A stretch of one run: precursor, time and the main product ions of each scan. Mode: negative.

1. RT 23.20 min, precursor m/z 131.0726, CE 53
[120.6244,66.3], [101.1552,63.3], [93.4519,67.1], [85.0665,100.0], [81.8917,63.0], [81.6973,58.9], [65.5702,55.8], [57.4744,58.9]

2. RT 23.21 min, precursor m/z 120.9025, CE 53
[115.5899,92.3], [100.2778,98.0], [98.3366,100.0], [97.1562,94.8], [58.1157,87.3]

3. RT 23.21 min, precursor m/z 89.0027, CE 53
[87.0093,54.7], [71.0140,100.0]

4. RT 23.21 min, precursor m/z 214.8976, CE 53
[154.9249,80.5], [149.0556,97.7], [122.8959,100.0]

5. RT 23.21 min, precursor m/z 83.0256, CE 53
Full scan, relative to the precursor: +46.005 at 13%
[83.0257,100.0], [80.2176,62.5], [74.7802,58.5], [74.3072,58.3], [66.7258,58.3]

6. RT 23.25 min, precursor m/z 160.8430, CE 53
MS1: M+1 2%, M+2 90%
[160.8432,100.0], [127.9986,9.5], [123.0742,10.0], [91.9735,8.9], [86.0864,10.1], [73.0299,10.3], [59.0138,15.9], [57.0555,7.6]

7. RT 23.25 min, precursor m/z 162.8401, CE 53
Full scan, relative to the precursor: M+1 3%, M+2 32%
[162.8400,100.0], [120.7604,13.3], [75.0208,12.4], [55.9828,12.3], [51.2071,9.8]

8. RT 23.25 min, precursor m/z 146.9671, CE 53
[123.9479,8.6], [102.9499,14.3], [87.9258,19.4], [85.9207,4.9], [61.9883,100.0], [58.9589,6.4]

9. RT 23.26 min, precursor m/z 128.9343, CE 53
[108.5332,41.7], [95.4053,44.3], [84.9438,100.0], [77.0178,41.8]

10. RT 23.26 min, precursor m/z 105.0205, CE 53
[87.6775,81.3], [87.1769,100.0], [84.5597,76.4], [82.9947,77.9], [59.0137,87.2], [57.6683,75.4]

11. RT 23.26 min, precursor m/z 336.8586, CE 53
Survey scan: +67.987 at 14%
[306.9405,89.6], [195.2218,94.5], [155.6317,96.1], [76.4433,83.2], [73.1328,83.5], [69.7266,100.0], [62.8900,71.9], [53.5357,67.1]

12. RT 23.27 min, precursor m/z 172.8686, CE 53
[156.5264,73.6], [125.7823,100.0], [106.2250,69.9], [70.9750,75.6], [70.4969,63.6], [66.9199,65.0], [60.2199,70.1], [58.1094,64.5]

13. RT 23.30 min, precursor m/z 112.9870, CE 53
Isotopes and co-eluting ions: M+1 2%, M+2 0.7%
[94.1124,6.4], [84.0087,6.3], [83.1185,6.3], [68.9957,100.0]

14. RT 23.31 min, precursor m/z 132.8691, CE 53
[132.8691,100.0], [125.9677,10.1], [118.8878,9.4]

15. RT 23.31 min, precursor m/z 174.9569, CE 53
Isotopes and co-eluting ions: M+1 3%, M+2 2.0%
[146.9625,100.0], [118.9674,95.0], [99.8249,14.0], [97.3201,14.9], [90.9722,46.0], [79.2376,14.0], [66.8299,12.8]

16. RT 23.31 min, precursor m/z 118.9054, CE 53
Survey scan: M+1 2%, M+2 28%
[92.7498,95.5], [91.7555,88.7], [88.6678,99.0], [77.1087,93.4], [74.7239,100.0], [54.8206,89.0]

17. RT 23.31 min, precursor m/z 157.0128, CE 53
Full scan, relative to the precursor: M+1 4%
[105.5321,21.4], [89.0251,100.0], [83.5049,19.6], [79.3446,25.0], [69.9022,19.0], [58.2166,18.8], [51.3394,17.6]

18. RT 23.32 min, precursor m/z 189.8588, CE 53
[162.0634,45.6], [143.8665,68.1], [132.0310,43.4], [61.9882,100.0]

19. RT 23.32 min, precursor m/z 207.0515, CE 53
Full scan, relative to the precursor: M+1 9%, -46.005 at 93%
[133.9926,100.0], [119.1128,86.9], [84.9931,72.6], [79.9193,75.9], [75.9664,72.0]

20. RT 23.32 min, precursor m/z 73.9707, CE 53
[61.8482,100.0], [60.8770,95.7], [56.7381,92.7]

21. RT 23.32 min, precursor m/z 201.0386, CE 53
[195.6945,34.1], [91.9746,45.5], [89.0251,100.0], [65.8786,26.9], [64.2183,26.2], [61.8299,27.9], [57.8217,38.6]

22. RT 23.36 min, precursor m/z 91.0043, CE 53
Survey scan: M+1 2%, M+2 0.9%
[59.8297,100.0], [54.4746,93.7]

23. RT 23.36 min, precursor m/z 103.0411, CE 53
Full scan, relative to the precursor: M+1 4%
[103.0411,86.6], [87.9259,28.8], [73.0298,30.8], [59.0137,100.0], [57.0345,70.0], [55.0518,26.8]

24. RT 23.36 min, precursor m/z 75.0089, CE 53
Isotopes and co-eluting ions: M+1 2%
[75.0091,100.0]

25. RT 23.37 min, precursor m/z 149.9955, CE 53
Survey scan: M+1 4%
[133.2375,94.4], [93.9590,98.0], [82.1161,100.0], [74.7722,79.7], [74.3186,80.3], [63.3978,77.5], [51.0757,73.6]

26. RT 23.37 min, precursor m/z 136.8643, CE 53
[136.8640,100.0], [120.0484,29.1], [112.8461,26.9], [93.0355,89.2], [74.9332,21.6], [53.9812,23.0]

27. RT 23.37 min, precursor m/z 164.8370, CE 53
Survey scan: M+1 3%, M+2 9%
[164.8371,100.0], [136.5205,44.2], [107.6112,54.5], [100.2169,49.8], [81.8763,50.1], [53.0775,37.1]

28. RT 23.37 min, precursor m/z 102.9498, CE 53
[73.0297,46.4], [60.9766,28.1], [59.0137,100.0], [57.0344,42.6]

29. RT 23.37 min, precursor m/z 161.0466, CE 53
[122.9870,87.0], [108.0801,100.0], [69.0672,78.1], [52.0207,89.0]

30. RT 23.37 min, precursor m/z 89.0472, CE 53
[87.0092,46.7], [71.0139,100.0]

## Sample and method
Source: Rattus norvegicus
Mass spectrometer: Thermo Q Exactive Orbitrap
Study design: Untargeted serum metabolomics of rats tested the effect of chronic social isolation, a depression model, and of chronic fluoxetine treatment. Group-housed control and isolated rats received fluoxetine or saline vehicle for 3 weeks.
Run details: material: serum; health: control (group housed); time: 3 weeks treatment; treatment: vehicle (saline); group: Control
Data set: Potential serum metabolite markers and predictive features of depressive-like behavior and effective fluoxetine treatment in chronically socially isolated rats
